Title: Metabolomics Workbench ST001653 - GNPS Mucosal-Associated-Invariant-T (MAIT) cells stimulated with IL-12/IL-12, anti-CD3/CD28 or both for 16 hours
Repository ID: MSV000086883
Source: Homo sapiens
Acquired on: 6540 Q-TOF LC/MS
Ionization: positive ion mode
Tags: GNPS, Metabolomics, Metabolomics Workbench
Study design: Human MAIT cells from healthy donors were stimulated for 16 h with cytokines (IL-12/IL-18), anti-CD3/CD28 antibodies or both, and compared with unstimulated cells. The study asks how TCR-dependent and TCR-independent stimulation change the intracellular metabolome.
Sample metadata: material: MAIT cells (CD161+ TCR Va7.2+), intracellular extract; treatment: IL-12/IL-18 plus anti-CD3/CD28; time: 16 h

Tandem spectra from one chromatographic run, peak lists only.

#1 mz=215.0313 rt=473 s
minor [0-10%]: [130.0715 155.1218 156.1378]
major [10-100%]: [87.8873 129.9929 130.0297 131.9581 135.8904 155.0686 156.0793]

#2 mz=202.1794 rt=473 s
minor [0-10%]: [97.0021 102.1351 113.9659 130.0297 138.0520 138.0658]
major [10-100%]: [63.0609 82.0118 85.0636 90.9038 96.9607 102.0923 118.0522 129.9972 130.9254 138.0213 202.1819]

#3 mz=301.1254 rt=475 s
minor [0-10%]: [80.9434 129.1245 138.1721 138.1844 186.8705 213.2092 255.0473 274.9467 293.8139]
major [10-100%]: [102.0905 129.1022 136.1353 219.8197 301.1246]

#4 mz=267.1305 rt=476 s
minor [0-10%]: [88.0798 88.1027 90.9997 117.0578 121.1388 195.0137 204.9314 251.2143]
major [10-100%]: [88.0405 88.0665 90.9757 97.9669 112.0882 113.9620 114.0337 121.0866 186.8894 186.9701 194.9203 204.9028 209.0063 224.9426 236.8338 248.0746 250.9065 251.7310 256.1385 267.1313]

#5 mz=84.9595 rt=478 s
minor [0-10%]: [80.3838]
major [10-100%]: [61.9287]

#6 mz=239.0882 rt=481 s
minor [0-10%]: [91.0503 97.0133 106.9378 112.1321 128.9579 134.8876 138.1251 138.1394 167.1280 179.8466 204.9294]
major [10-100%]: [89.0607 96.9946 104.9842 112.0760 123.0778 136.9648 138.0907 148.0746 167.0654 175.9209 179.8103 195.1008 198.9360 204.9015]

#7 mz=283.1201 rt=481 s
minor [0-10%]: [172.9076 177.9247 200.9194 200.9717 248.7661]
major [10-100%]: [107.9033 172.8590 180.8655 199.0825 200.8766 223.8703 266.9503]

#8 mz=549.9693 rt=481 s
minor [0-10%]: [137.0987 286.2280 294.8630 341.9229 461.3161 484.2868 505.0326]
major [10-100%]: [72.0972 137.0631 250.0933 286.1498 294.8443 340.8562 344.9112 350.9040 418.8165 421.7903 428.7404 457.3269 484.2052 515.6967 515.7291 531.9515]

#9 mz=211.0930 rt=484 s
minor [0-10%]: [98.1286 104.9794]
major [10-100%]: [96.9593 96.9710 98.0955 104.9563 122.9649 126.9678 138.9602 139.9736 211.0945]

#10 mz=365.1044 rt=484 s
minor [0-10%]: [148.1146 203.2612]
major [10-100%]: [92.8990 92.9248 99.0568 148.0610 203.0539 236.2612 246.1329 275.8549 305.7779 307.7676 312.8751 331.9077]

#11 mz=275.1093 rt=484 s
minor [0-10%]: [85.0437]
major [10-100%]: [72.0795 80.9669 84.9594 168.9555 198.0098 236.8453 243.0863 259.1128 275.1052]

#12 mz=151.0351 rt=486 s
minor [0-10%]: [66.0547 66.9576 69.0225 84.9732 99.9827 107.9580 110.0369 121.1312 137.0539 137.0824 140.8722]
major [10-100%]: [66.0183 66.9329 67.0185 68.0170 68.9814 68.9951 70.9796 84.9361 110.0076 121.0989 137.0341]

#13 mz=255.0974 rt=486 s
minor [0-10%]: [82.9806 85.1031 123.1578 152.9680 214.9201 241.0865]
major [10-100%]: [89.0583 92.9652 107.0835 123.1158 123.9080 140.9133 152.9249 169.0164 198.9277]

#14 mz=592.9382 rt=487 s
minor [0-10%]: [265.9372 315.7957 358.1290 387.4304 474.2581 485.4095 527.6448 540.6503]
major [10-100%]: [108.0404 132.0441 136.0620 315.7401 334.8903 366.8054 390.9748 407.8399 436.8776 461.8049 485.3264 517.7937 529.1871 535.0991 560.9147 566.5413 592.9359]

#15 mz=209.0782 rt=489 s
minor [0-10%]: [112.0417 135.0264 140.9546 149.9068 167.0814]
major [10-100%]: [102.0901 111.9855 130.9959 134.9860 138.9605 139.1760 140.9104 152.8690 152.9754 153.0241 167.0567 202.9230 209.0778]

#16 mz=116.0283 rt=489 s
minor [0-10%]: [72.1030 73.0134 75.0296 76.0264]
major [10-100%]: [70.0631 72.0813 72.9847 75.0010 76.0038 90.9014]

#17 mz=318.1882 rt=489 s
minor [0-10%]: [102.0054 132.1199 194.0045 200.1583 216.0397 228.8800 243.7854 243.8992 246.9462]
major [10-100%]: [72.0343 101.9493 101.9698 132.0987 151.1839 179.9077 192.8417 193.9420 200.0951 201.9216 209.8310 209.9217 215.9955 223.8936 228.7941 246.8640 284.8762]

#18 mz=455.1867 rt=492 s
minor [0-10%]: [237.8628 301.0654 327.2453 359.3222 359.3676 359.8270 392.8591 392.8913 400.2758]
major [10-100%]: [147.0626 256.1854 311.9880 312.0490 322.2842 359.2671 392.0872 392.7917 396.9126 455.1878]

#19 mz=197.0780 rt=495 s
minor [0-10%]: [97.0895 139.0107 180.9354]
major [10-100%]: [72.9361 81.0706 87.9601 96.9589 102.9441 112.9548 113.9615 115.1310 138.9699 138.9912 171.0884]

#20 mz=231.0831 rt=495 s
major [10-100%]: [70.0719 84.9577 163.9611 172.9316 175.0471 182.8230]

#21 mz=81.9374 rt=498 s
minor [0-10%]: [61.9253]
major [10-100%]: [65.9648 81.9362]

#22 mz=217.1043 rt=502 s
minor [0-10%]: [81.0772 111.9025 116.9253 136.9558 136.9846 147.9277 148.8132 154.8815 157.0656 160.9041]
major [10-100%]: [60.0425 73.0269 84.9594 111.8662 130.8804 136.9261 157.0408 198.9273 217.1048]

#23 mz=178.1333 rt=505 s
minor [0-10%]: [70.0644 74.9305 94.0105 95.9711 96.9352 96.9570 108.1121 116.9601 116.9749 118.9196 119.0585 120.9070 120.9310 122.9732 148.9093 174.9138 174.9305]
major [10-100%]: [93.9740 116.9314 174.8747 178.1327]

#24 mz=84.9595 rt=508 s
minor [0-10%]: [85.1949 85.2416]
major [10-100%]: [84.9108 84.9573]

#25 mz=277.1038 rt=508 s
minor [0-10%]: [115.0710 145.0688 156.9435 180.8827 180.9075 189.1024 189.9649 202.9489 233.0958 258.9014 264.1626 264.9543]
major [10-100%]: [100.9912 115.0085 124.9866 145.0166 156.8891 162.8293 172.9075 180.8418 189.0446 202.8864 233.0693 233.8293 234.0736 236.8472 259.1120]

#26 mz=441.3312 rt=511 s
minor [0-10%]: [70.1018 140.1420 213.0840 301.2890 385.6527 421.0190]
major [10-100%]: [70.0644 106.9499 110.0701 147.9557 152.0586 197.1283 220.8734 259.0317 273.3160 277.7977 297.8976 301.2129 319.0709 341.2435 351.7699 359.7721 368.8010 374.9598 388.6841 396.9385 436.9430 441.3322]

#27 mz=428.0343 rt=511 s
minor [0-10%]: [79.8681 136.1105 136.9199 178.0688 230.2516 329.6700 342.8883 359.9398 385.1190]
major [10-100%]: [136.0600 285.0156 342.8503 382.9365 387.7225 411.7365]

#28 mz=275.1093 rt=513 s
minor [0-10%]: [94.8970 101.0326 137.9644 137.9847 145.0516 190.9926 192.8555 199.8335 204.1344 223.1593 228.0672 232.0449 233.1142 233.1369 250.8486 260.1157 268.0333]
major [10-100%]: [100.9902 112.8762 124.0448 130.9977 145.0160 161.0548 189.0440 198.1113 217.1014 233.0703 275.1097]

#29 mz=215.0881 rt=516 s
minor [0-10%]: [81.1088 111.1199 135.9036 156.9508 157.0003]
major [10-100%]: [81.0700 81.0985 84.9586 97.9434 116.0434 122.9766 135.8705 136.0942 140.9161 140.9979 179.9872 203.1327]

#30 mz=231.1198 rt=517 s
minor [0-10%]: [72.0971 85.1127 86.0628 88.1096 132.9514 137.1257 138.0045 148.9611 148.9881 157.9551 168.2001 172.9893 210.1032 210.1184]
major [10-100%]: [72.0804 113.9075 127.1705 132.9038 137.0681 148.9270 156.8859 157.8935 168.1370 172.9317 174.0830 182.9300 210.0545]

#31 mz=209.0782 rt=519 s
minor [0-10%]: [123.0886 130.9828 131.0086 134.9562 158.0437 158.0751 163.1645]
major [10-100%]: [87.0434 97.9380 120.1227 130.9307 137.8819 141.1246 143.8273 143.9654 152.9795 158.0077 163.1339 190.9315]

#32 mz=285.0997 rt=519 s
minor [0-10%]: [84.9580 116.1112 147.1219 187.8895]
major [10-100%]: [74.9311 78.9524 101.0608 116.0813 147.0782 151.0607 187.8324 192.8821 195.0378 227.8808 229.1010 229.1288 249.0672 249.1041]

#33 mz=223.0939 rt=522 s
minor [0-10%]: [84.1188 97.9652 141.9335 142.9858 149.0573 155.0446 156.9406 156.9631]
major [10-100%]: [78.9232 84.0811 95.8654 97.9373 142.9347 149.0228 151.9228 156.8926 165.0510 182.9591]

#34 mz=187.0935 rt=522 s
minor [0-10%]: [82.0830 101.1203 102.0001 132.9510 146.0876 146.1065]
major [10-100%]: [82.0652 98.9598 100.9566 101.9651 122.9460 124.1138 132.9041 146.0564 148.0611]

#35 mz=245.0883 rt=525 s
minor [0-10%]: [68.0778 85.0020 146.0556 147.9158 157.9240 165.1948 172.1531 183.0309 188.9449 215.0849 227.9888]
major [10-100%]: [68.0575 84.9597 85.0271 86.0973 127.8859 128.8730 155.0351 160.8963 172.0956 188.9044 210.1440 214.1171]

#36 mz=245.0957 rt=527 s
minor [0-10%]: [201.9094 217.1109]
major [10-100%]: [62.9819 102.0931 113.0693 201.8800 208.1843 208.9850 217.1918 219.1567]

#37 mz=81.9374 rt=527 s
major [10-100%]: [79.9417 81.9383]

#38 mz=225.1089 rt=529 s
major [10-100%]: [80.9460 86.0584 90.9758 96.9960 98.9591 121.0966 137.0702 145.9043 153.9087 209.0031]

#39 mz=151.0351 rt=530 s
minor [0-10%]: [67.9312 68.9530 68.9807 69.0396 87.9934]
major [10-100%]: [66.0183 66.9320 68.0147 68.9340 69.9821 70.0654 93.9746 94.0632 96.9370 104.9576 104.9677]

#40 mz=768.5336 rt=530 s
minor [0-10%]: [79.0075 188.0279 245.7660 323.8340 353.7653 385.4471 535.1913 556.7911 707.9590]
major [10-100%]: [153.0582 385.2623 386.6980 418.8744 496.3360 529.0107 584.6856 661.8635 672.8288 688.5897 705.6478 707.0551 707.9182 709.3814 724.5199 725.1424 732.0455 752.9802 768.5303]

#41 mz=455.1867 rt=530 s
minor [0-10%]: [84.9603 150.1391 150.1540 227.2034 304.6924 334.8829 334.9147 337.3705 341.7673 359.0266 376.3001 381.8831]
major [10-100%]: [150.0880 227.1236 298.1281 341.8030 358.9826 381.8387 418.6699 455.1840]

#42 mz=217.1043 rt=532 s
minor [0-10%]: [86.0452 86.0606 86.0823 138.9419 155.1399 155.1529]
major [10-100%]: [83.0450 83.0754 84.9597 86.0190 136.9284 138.9118 155.0689 173.0811 175.0259 178.0842 185.0737 217.1057]

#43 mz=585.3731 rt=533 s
minor [0-10%]: [84.0781 84.0967 136.0700 170.0960 184.2210 230.2576 235.0918 317.1661 366.2796 475.7545 478.8672 478.9128 486.2850 505.0795 523.2118]
major [10-100%]: [184.1682 284.1814 366.2132 536.7598 585.3718]

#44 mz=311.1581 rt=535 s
minor [0-10%]: [98.0070 129.1293 164.9582 168.1499 176.8934 184.8628 184.9208 189.0936 193.0222 206.8482 223.8094 251.1118 261.0730 269.1734]
major [10-100%]: [97.9692 100.9873 129.0997 143.9957 164.9190 168.0898 169.8735 189.0417 195.9395 213.0846 261.0281 269.1081 295.0758 311.1574]

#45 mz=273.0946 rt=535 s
minor [0-10%]: [84.9672 85.0117 107.9563 193.9372 196.0763]
major [10-100%]: [96.9380 107.9264 115.0864 142.0822 154.1220 167.0477 173.8693 177.0463 193.9018 197.1053 197.8934 201.8865]

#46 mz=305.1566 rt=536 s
minor [0-10%]: [102.1334 177.0319 195.1400 212.9469 231.0338 251.8249 268.9594 276.1819]
major [10-100%]: [83.0091 143.0323 182.9917 189.0233 195.0772 198.9885 199.0937 268.9069 305.1563]

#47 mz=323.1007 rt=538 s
minor [0-10%]: [145.1618 162.9714 224.1479 224.7975 240.8273 271.8678 277.1658 303.1333]
major [10-100%]: [99.0418 100.9896 119.0009 136.0658 136.0907 145.0138 151.0843 158.9016 189.0438 224.1301 226.9917 232.0890 233.0682 234.0685 262.1284 272.9083 277.0974 278.0985 284.9327 305.8257]

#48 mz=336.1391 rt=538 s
minor [0-10%]: [209.1159 251.1959 274.9017 304.2412 333.0463]
major [10-100%]: [76.0195 80.9558 95.0456 133.0714 164.0636 171.0650 183.8785 189.0107 206.0053 209.0760 210.0814 235.7641 256.8528 274.8491 278.8687 294.9737 295.7708 304.1359]

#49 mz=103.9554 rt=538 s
minor [0-10%]: [69.0131 73.0360 75.0414]
major [10-100%]: [62.9885 63.0267 75.0008]

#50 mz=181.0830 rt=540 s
minor [0-10%]: [81.0688 81.0962 91.0535 93.9724 98.0141 98.9680 122.1601 122.9491 124.0523 140.9523 150.0986 155.0606 165.0583 165.0927]
major [10-100%]: [94.9425 97.9681 100.9318 101.9487]

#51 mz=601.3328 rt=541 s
minor [0-10%]: [115.8863 409.3155 412.0530 504.3526 504.7668 567.5092]
major [10-100%]: [115.8595 253.9993 268.1478 273.8973 310.1707 408.4856 409.2190 455.8249 455.8479 486.7725 490.2487 500.6931 508.2667 513.3304 537.7977 544.2463 544.2997 549.3896 555.8019 567.9289 593.0605 601.3271]
